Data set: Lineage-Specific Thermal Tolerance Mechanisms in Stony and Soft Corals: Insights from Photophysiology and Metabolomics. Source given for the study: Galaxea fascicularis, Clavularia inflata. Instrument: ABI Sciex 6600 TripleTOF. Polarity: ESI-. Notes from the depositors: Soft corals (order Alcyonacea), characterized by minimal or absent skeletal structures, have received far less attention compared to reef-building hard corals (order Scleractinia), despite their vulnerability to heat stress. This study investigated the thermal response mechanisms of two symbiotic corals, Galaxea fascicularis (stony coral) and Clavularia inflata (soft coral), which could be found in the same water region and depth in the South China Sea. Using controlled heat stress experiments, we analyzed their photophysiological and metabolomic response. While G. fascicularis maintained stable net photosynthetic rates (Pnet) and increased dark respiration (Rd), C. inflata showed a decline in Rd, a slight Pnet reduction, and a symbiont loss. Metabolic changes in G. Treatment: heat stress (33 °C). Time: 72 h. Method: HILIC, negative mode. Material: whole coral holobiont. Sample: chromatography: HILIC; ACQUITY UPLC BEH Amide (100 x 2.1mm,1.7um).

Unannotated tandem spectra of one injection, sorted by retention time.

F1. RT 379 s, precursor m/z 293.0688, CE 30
87.0076		19
101.0242		10
105.0192		64
187.0357		100
267.0748		34

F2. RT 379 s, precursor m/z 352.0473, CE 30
59.0132		4
61.9923		8
75.0028		3
75.0150		3
87.0098		14
101.0217		5
105.0183		15
237.0587		6
267.0681		100

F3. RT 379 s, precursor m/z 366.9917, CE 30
43.0019		3
100.9332		42
116.9285		100
131.0443		40
140.9875		5
142.9407		50
157.0600		26
196.9481		10
244.9742		29
337.1246		8

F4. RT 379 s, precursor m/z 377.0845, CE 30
125.0322		100
221.0643		44

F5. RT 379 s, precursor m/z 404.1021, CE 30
61.9885		100

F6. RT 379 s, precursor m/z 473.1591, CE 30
101.0242		3
114.0197		2
131.0443		100
143.0331		7
161.0479		6
221.0632		5

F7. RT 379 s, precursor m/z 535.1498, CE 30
267.0709		100

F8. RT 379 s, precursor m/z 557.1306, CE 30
267.0716		100
557.1326		81

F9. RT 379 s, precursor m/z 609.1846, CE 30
267.0717		100

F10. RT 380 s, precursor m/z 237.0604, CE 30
59.0138		98
75.0080		82
114.9671		17
134.9591		37
158.9559		100

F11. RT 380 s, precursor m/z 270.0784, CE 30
41.9983		95
105.0178		90
129.6305		100

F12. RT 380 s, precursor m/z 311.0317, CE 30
95.0270		57
113.0363		62
114.0182		21
131.0432		44
131.0481		100
165.0156		50
176.9968		52

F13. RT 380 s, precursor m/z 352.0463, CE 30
61.9897		7
87.0081		23
101.0228		7
105.0186		54
237.0544		2
267.0706		100

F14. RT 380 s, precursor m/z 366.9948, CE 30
59.0165		6
99.9256		4
116.9294		100
124.9365		5
126.9492		5
138.9504		5
142.9437		14
156.9868		6
167.9506		10
170.9336		15
185.9185		4
259.9676		5
305.0105		8
337.1362		11

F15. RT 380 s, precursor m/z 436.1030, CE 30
87.0085		2
105.0187		8
146.0455		13
267.0692		100
268.0664		3
289.0336		3
289.0566		5
388.0746		3
418.0857		3
436.0988		11

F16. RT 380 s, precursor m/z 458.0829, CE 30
267.0700		100
296.0307		15

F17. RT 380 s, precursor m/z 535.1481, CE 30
267.0715		100

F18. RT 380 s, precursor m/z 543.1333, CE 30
105.0229		6
267.0706		40
275.0565		10
381.0854		8
437.1058		22
437.1187		21
543.1325		100

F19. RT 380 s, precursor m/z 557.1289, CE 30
267.0703		89
557.1330		100

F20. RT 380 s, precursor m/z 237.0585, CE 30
59.0143		19
116.9316		40
158.9566		100
176.9723		65

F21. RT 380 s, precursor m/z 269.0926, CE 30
43.0186		18
59.0155		26
60.0172		17
61.0165		30
73.0289		52
74.0078		17
75.0070		80
87.0084		41
89.0290		21
103.0278		35
105.0174		100
106.0245		38
107.0266		23
119.0397		16

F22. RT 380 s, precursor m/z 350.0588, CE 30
71.0128		34
105.0200		17
268.0714		100
290.0414		55

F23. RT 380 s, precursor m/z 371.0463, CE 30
87.0095		20
105.0190		55
120.9753		25
145.0061		17
146.9699		13
160.9922		14
162.9868		46
204.9931		15
230.1240		11
265.0104		12
284.1282		30
289.0470		61
289.0617		100
371.0411		34

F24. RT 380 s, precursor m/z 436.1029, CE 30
87.0079		2
105.0193		3
146.0467		11
267.0715		100
268.0717		3
289.0550		6
436.1005		7

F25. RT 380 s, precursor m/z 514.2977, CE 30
145.0642		7
173.1017		4
472.2654		15
497.2666		6
514.2997		100

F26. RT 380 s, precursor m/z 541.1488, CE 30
267.0692		72
273.0782		95
458.9756		57
511.2719		100

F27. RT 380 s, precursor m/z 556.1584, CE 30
153.0079		2
214.0490		100

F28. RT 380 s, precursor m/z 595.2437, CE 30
267.0761		6
595.2425		100

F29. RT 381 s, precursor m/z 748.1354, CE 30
267.0784		4
458.0731		33
557.1361		17
748.1464		100

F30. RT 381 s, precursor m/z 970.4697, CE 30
952.4380		6
952.4714		3
952.5102		2
970.4706		100

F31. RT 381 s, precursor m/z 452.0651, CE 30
105.0179		5
267.0818		100
404.0584		43
422.0830		19

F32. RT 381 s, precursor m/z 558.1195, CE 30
154.0529		9
214.0390		11
214.0500		35
216.0535		22
267.0699		100
268.0651		12
268.0819		33
514.2939		25

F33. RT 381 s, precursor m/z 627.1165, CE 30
267.0721		15
337.0448		48
337.0694		14
359.0420		100
359.0601		18
458.0771		12
558.3225		13
627.1105		86

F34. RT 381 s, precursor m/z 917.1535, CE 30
267.0720		16
649.1027		100
770.0237		26

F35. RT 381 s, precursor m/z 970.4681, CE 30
649.3539		26
952.4475		100
952.4933		66

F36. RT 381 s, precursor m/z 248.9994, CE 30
248.9798		100

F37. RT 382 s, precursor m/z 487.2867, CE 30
89.0247		3
101.0246		3
127.0527		8
128.0342		3
145.0623		100
161.0458		5
179.0524		6
221.0639		10
443.2564		4
457.2744		7
487.2869		3

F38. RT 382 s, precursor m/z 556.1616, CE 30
140.0101		2
214.0469		100
496.0317		2

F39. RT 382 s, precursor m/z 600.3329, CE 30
258.1674		2
456.0338		2
556.2832		1
556.3092		7
570.3196		3
582.3183		2
600.3383		100

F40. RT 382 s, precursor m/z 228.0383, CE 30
61.9901		46
100.0435		58
102.0562		49
166.0393		100
168.0198		50
210.0285		28

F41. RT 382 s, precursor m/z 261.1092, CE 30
80.9182		22
85.0303		31
97.0142		12
128.0365		38
135.0508		39
155.0848		52
161.0421		42
179.0608		100

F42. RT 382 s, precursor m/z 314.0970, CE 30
102.0557		28
128.0397		32
145.0579		17
146.0433		93
168.0216		100

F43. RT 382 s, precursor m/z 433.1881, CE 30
173.0934		36
245.1072		71
265.1393		44
265.1565		59
341.1511		100
359.1605		17
389.1707		89

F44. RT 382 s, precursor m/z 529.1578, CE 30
97.0292		3
143.0349		4
187.0386		1
205.0493		2
205.0614		4
247.0663		4
331.0739		10
404.9831		5
451.1116		6
469.1319		11
485.2947		4
499.3213		8
511.2399		6
529.1578		100

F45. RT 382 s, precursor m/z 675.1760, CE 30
168.0316		2
177.0697		8
249.0532		53
657.1851		11
675.1791		100

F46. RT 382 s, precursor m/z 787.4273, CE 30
787.3174		16
787.4039		100
787.4336		84
787.4848		11

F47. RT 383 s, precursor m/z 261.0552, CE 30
80.9137		44
87.0075		79
99.0088		90
128.0345		41
161.0409		100
179.0451		32

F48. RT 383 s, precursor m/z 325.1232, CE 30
109.0412		3
127.0509		32
128.0363		4
145.0613		100

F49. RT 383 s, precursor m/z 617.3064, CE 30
617.3078		100
617.3561		3

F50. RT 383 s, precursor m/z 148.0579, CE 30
74.0240		100

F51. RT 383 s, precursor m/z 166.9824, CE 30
120.9432		100
148.9724		53

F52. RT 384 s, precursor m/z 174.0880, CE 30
131.0769		100
137.9325		65
137.9482		65

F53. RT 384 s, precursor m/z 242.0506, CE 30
61.9886		100

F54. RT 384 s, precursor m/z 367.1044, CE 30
187.0394		8
349.0954		22
367.1046		100

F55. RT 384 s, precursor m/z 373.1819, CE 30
59.0137		43
113.0329		30
205.0513		67
246.0582		59
257.1694		75
272.2110		31
319.0873		100
338.1701		86
343.1707		95

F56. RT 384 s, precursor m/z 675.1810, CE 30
249.0399		21
249.0538		29
675.1824		100

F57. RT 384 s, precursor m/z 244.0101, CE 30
61.9875		100
63.9956		63

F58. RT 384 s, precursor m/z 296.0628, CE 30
72.9931		100
116.0379		13
161.0095		30

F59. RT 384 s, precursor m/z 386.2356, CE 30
61.9901		10
116.0704		55
141.0175		76
145.0980		100
146.0492		15
214.1874		19
279.0816		85

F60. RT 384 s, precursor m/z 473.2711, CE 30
114.0186		2
131.0461		37
145.0979		2
198.1210		2
216.1284		2
399.2669		3
412.2504		4
429.2192		3
429.2439		3
443.2447		9
443.2631		20
443.2841		3
455.2642		5
473.2711		100

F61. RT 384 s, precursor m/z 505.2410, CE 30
130.0663		11
145.0976		2
174.0880		1
347.1645		3
404.1786		1
461.2029		13
461.2167		29
505.2424		100

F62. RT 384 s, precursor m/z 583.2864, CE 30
505.2432		10
553.2737		16
556.2819		87
583.2896		100

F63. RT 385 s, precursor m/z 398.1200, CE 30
61.9926		100

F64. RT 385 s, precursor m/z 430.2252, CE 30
145.0985		48
229.1743		45
344.2032		19
386.2059		59
400.2217		100

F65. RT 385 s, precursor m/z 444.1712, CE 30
127.0546		68
131.0435		14
131.0479		42
183.0774		41
224.0599		100
242.0804		66
329.1508		55
402.2075		24

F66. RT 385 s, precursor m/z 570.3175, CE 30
570.3094		60
570.3463		100

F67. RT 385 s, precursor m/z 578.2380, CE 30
504.1965		22
534.2071		13
534.2314		9
548.2448		5
578.2383		100

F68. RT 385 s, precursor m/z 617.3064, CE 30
172.1027		1
471.1907		1
471.2029		1
573.2640		1
617.3101		100

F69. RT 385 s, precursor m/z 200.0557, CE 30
61.9913		100

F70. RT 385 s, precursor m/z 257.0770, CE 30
59.0162		7
94.9832		5
118.9875		5
128.0359		100
238.9411		5

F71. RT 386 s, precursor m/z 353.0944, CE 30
59.0136		43
144.0406		31
147.0600		24
151.0898		40
165.0598		25
173.0897		26
189.0640		54
191.0479		27
191.0870		41
195.0765		96
217.0589		19
228.0509		20
233.0988		20
291.0460		100

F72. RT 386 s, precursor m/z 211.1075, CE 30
57.9736		6
124.0159		100
125.0227		36

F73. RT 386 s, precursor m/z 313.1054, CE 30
59.0149		5
91.0270		41
127.0572		28
145.0628		100
228.9259		28
272.9073		30

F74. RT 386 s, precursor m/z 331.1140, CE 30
75.0104		47
121.0763		39
123.0963		51
135.0938		52
151.0865		100
153.1027		47
157.0837		33
163.0890		47
177.1043		28
195.0750		51
197.0918		98
210.1017		39
248.9869		35
251.1016		36

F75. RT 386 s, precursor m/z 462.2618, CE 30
61.9904		100
131.0468		38
196.0397		15

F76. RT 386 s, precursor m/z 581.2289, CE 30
537.2767		16
581.2291		100

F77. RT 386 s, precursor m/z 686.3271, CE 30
563.1057		12
686.3228		100

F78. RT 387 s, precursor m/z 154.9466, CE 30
59.0144		100
76.9680		3
136.9364		3

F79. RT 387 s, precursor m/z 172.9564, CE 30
76.9708		8
136.9371		100
154.9394		4
154.9499		3

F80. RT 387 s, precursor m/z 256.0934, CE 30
256.2353		100

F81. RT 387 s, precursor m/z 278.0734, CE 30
61.9888		100
104.0365		16

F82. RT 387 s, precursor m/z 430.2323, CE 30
61.9923		9
127.0480		8
129.0679		21
386.1839		22
386.2034		100
386.2370		44
395.1956		7
400.2343		30

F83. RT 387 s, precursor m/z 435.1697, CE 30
59.0138		3
61.9901		3
96.0087		15
113.0418		4
118.0487		20
171.0437		34
179.0358		10
179.0484		25
253.0879		12
253.1024		6
299.0782		100
315.1221		13
372.2220		58
399.2832		67

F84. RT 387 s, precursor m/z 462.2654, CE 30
61.9876		100
379.9547		14

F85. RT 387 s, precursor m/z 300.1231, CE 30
110.0716		7
130.0511		7
132.0374		55
154.0615		40
219.9047		19
220.8757		100

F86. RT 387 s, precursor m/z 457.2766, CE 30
144.0692		28
144.0848		28
145.0989		59
258.1821		46
372.2247		100

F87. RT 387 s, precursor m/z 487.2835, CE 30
127.0498		7
145.0626		100
145.0978		2
179.0555		3
240.9681		3
443.2603		20
457.2648		4
469.2645		4
487.2839		19

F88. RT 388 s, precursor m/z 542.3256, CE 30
141.0175		7
457.2663		20
542.3229		100

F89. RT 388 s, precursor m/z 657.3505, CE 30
315.1717		2
315.1999		2
328.1616		1
613.3525		3
627.3122		3
627.3477		8
657.3594		100

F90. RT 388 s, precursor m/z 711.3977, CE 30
681.3842		36
681.4124		4
681.4349		2
693.3897		3
711.4042		100

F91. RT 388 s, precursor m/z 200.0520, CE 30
61.9898		100
